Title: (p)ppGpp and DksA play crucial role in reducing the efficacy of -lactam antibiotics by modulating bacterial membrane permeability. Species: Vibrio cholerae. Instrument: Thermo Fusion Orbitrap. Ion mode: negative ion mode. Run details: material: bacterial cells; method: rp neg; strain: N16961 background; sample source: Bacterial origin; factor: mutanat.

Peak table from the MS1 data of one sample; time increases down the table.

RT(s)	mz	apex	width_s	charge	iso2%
212	177.8447	4.3e3	48	-	-
212	186.9339	3.9e3	32	-	-
212	657.1341	3.3e3	11	-	-
214	146.9613	1.3e4	81	-	-
214	443.8656	1.1e4	71	-	-
214	98.0245	8.1e3	228	-	-
214	292.8702	4.0e3	41	-	-
214	139.0399	3.0e3	16	-	-
214	139.0148	2.8e3	16	-	-
215	132.8677	3.1e4	27	-	-
215	170.0458	5.9e3	11	-	-
215	191.9315	4.6e3	34	-	-
215	159.0297	4.4e3	9	-	-
215	174.8871	4.2e3	67	-	-
215	248.8873	3.9e3	19	-	-
215	374.9069	3.3e3	27	-	-
215	257.9190	3.2e3	21	-	-
217	90.9954	1.2e4	58	-	-
217	148.0614	6.9e3	14	-	-
217	146.9340	4.5e3	110	-	-
217	201.1133	4.5e3	23	-	-
217	368.8898	4.0e3	19	-	-
217	146.9828	3.9e3	7	-	-
217	257.9548	3.7e3	25	-	-
217	165.8439	3.3e3	16	-	-
217	164.0352	3.2e3	27	-	-
219	91.0143	1.4e4	18	-	-
219	114.0195	6.1e3	76	-	-
219	115.0147	5.0e3	120	-	-
219	464.0982	4.7e3	16	-	-
219	365.8494	4.2e3	73	-	-
219	582.8810	3.6e3	18	-	-
219	288.9367	3.2e3	12	-	-
219	475.8374	3.1e3	42	-	-
219	413.8816	3.1e3	28	-	-
219	332.9221	3.0e3	27	-	-
219	174.8284	2.8e3	23	-	-
219	233.9359	2.7e3	11	-	-
221	678.0959	3.2e4	37	-	-
221	116.0351	3.1e4	386	-	-
221	161.8756	4.8e3	34	-	-
221	537.9010	4.5e3	14	-	-
221	244.8846	3.4e3	28	-	-
221	325.9064	2.9e3	50	-	-
223	90.9932	1.3e4	23	-	-
223	217.8501	6.0e3	87	-	-
223	324.9427	4.6e3	92	-	-
223	199.8869	4.1e3	62	-	-
223	182.9000	3.6e3	27	-	-
223	169.0869	3.1e3	18	-	-
224	163.0400	9.7e3	12	-	-
224	376.0665	9.0e3	7	-	-
224	145.0869	8.7e3	170	-	-
224	158.8466	3.9e3	11	-	-
224	159.9862	3.1e3	65	-	-
224	438.8740	2.9e3	18	-	-
226	127.0399	3.2e4	7	-	-
226	281.0256	1.2e4	7	-	-
226	183.0275	1.2e4	7	-	-
226	679.0993	7.1e3	30	-	-
226	181.0506	4.5e3	7	-	-
226	85.0293	4.0e3	103	-	-
226	88.0120	3.9e3	57	-	-
226	112.0038	3.3e3	41	-	-
228	217.1194	1.7e4	11	-	-
228	178.0873	8.7e3	25	-	-
228	662.2169	8.7e3	7	-	-
228	235.9088	4.7e3	18	-	-
228	193.0353	4.3e3	55	-	-
228	223.9021	3.4e3	14	-	-
228	372.9028	3.3e3	11	-	-
230	267.8481	3.3e4	200	-	-
230	223.8395	8.8e3	74	-	-
230	514.8934	4.7e3	44	-	-
230	617.2256	3.7e3	216	-	-
230	316.8747	3.3e3	28	-	-
230	257.9189	2.9e3	11	-	-
231	102.0195	2.8e4	108	-	-
231	535.6177	6.3e3	25	2	-
231	238.1086	4.9e3	41	-	-
231	346.0561	4.3e3	23	-	-
231	259.0226	4.2e3	14	-	-
231	157.8629	3.8e3	30	-	-
231	140.0352	3.7e3	16	-	-
231	91.0548	3.6e3	14	-	-
231	133.0504	3.3e3	19	-	-
231	213.8893	3.2e3	11	-	-
233	215.0538	2.6e4	7	-	-
233	232.0440	2.2e4	7	-	-
233	179.0349	4.4e3	46	-	-
235	689.0880	1.0e4	30	-	-
235	551.0823	7.9e3	18	-	-
235	135.0311	5.1e3	39	-	-
235	186.8976	3.9e3	53	-	-
235	101.9336	3.7e3	39	-	-
235	146.0457	3.6e3	62	-	-
235	113.9260	3.1e3	11	-	-
235	155.0349	2.5e3	21	-	-
237	376.0666	2.3e4	7	-	-
237	335.8912	2.0e4	275	-	-
237	90.9926	1.5e4	32	-	-
237	593.1564	1.2e4	9	-	-
237	171.0298	9.6e3	9	-	-
237	269.8452	6.7e3	103	-	-
237	90.9528	2.6e3	25	-	-
239	143.0348	9.0e3	324	-	-
239	359.8711	3.8e3	39	-	-
239	159.8938	3.1e3	28	-	-
240	158.8466	4.5e3	44	-	-
240	234.8559	4.4e3	11	-	-
240	141.0191	4.1e3	30	-	-
240	462.8788	3.5e3	65	-	-
240	385.8737	3.4e3	14	-	-
242	136.8629	1.2e4	25	-	-
242	575.5997	7.6e3	9	-	-
242	91.2349	7.2e3	25	-	-
244	332.1465	1.3e4	5	-	-
244	500.0961	8.7e3	12	-	-
244	392.8685	8.2e3	44	-	-
244	365.8889	7.4e3	21	-	-
244	614.6524	5.6e3	16	-	-
244	479.8692	5.1e3	21	-	-
244	240.9289	4.4e3	53	-	-
244	357.8730	4.3e3	50	-	-
244	412.8989	3.3e3	21	-	-
246	203.0561	3.1e4	7	-	-
246	202.0722	9.2e3	14	-	-
246	388.8914	7.2e3	193	-	-
246	125.0242	3.8e3	16	-	-
246	186.9340	3.6e3	16	-	-
246	250.1450	3.2e3	11	-	-
246	385.8799	2.8e3	16	-	-
246	340.8996	2.8e3	11	-	-
247	224.8270	3.8e3	16	-	-
249	129.0556	2.2e4	258	-	-
249	325.8624	1.5e4	342	-	-
249	662.2168	9.8e3	11	-	-
249	136.8629	8.8e3	28	-	-
249	99.0449	8.0e3	174	-	-
249	179.9811	4.7e3	81	-	-
249	291.8837	3.3e3	16	-	-
251	83.0500	1.4e4	9	-	-
251	433.8369	5.2e3	19	-	-
251	393.8498	4.1e3	39	-	-
251	216.9372	3.6e3	50	-	-
253	456.8788	4.6e3	112	-	-
253	334.8804	4.3e3	58	-	-
253	182.9000	4.0e3	16	-	-
253	165.8943	3.8e3	25	-	-
253	247.8850	3.6e3	21	-	-
253	324.9427	3.2e3	53	-	-
254	230.5299	3.2e4	9	-	-
254	560.1451	2.5e4	9	2	-
254	599.6473	1.1e4	9	-	-
254	201.9061	9.8e3	251	-	-
254	177.0404	5.0e3	78	-	-
254	174.8284	3.9e3	28	-	-
254	511.7926	3.9e3	30	-	-
254	257.9548	3.5e3	34	-	-
254	313.9379	3.2e3	16	-	-
256	146.9829	3.0e3	14	-	-
256	249.9640	2.7e3	16	-	-
258	191.8550	1.0e4	156	-	-
258	442.0529	8.6e3	9	-	-
258	133.0141	3.8e3	46	-	-
258	160.8437	3.7e3	19	-	-
258	222.9497	3.4e3	21	-	-
260	283.0372	2.6e4	7	-	-
260	614.6380	1.5e4	9	2	-
260	317.8305	1.4e4	92	-	-
260	607.6427	1.4e4	7	-	-
260	625.6289	1.2e4	7	2	-
260	621.6227	9.4e3	7	-	-
260	645.6269	8.6e3	5	-	-
260	190.0179	8.4e3	55	-	-
260	664.6082	6.6e3	7	-	-
260	162.9398	4.2e3	64	-	-
260	153.8685	3.8e3	27	-	-
260	296.8905	2.7e3	16	-	-
260	156.0301	2.7e3	18	-	-
262	197.8522	6.9e3	239	-	-
262	139.0148	4.0e3	18	-	-
262	143.1076	3.7e3	14	-	-
262	191.9311	3.6e3	21	-	-
263	735.3060	2.9e4	5	-	-
263	316.1516	2.5e4	5	-	-
263	242.0671	1.9e4	5	-	-
263	671.1489	5.4e3	9	-	-
263	174.8285	5.1e3	23	-	-
263	281.8539	3.9e3	23	-	-
263	88.0120	3.8e3	42	-	-
263	88.9879	2.8e3	9	-	-
265	584.1742	3.2e4	21	2	-
265	308.9164	3.4e3	14	-	-
265	468.5084	2.4e3	18	-	-
267	610.6297	2.0e4	12	2	-
267	114.9897	7.1e3	44	-	-
267	595.1654	4.4e3	11	-	-
267	180.0336	3.8e3	19	-	-
267	222.9492	3.6e3	9	-	-
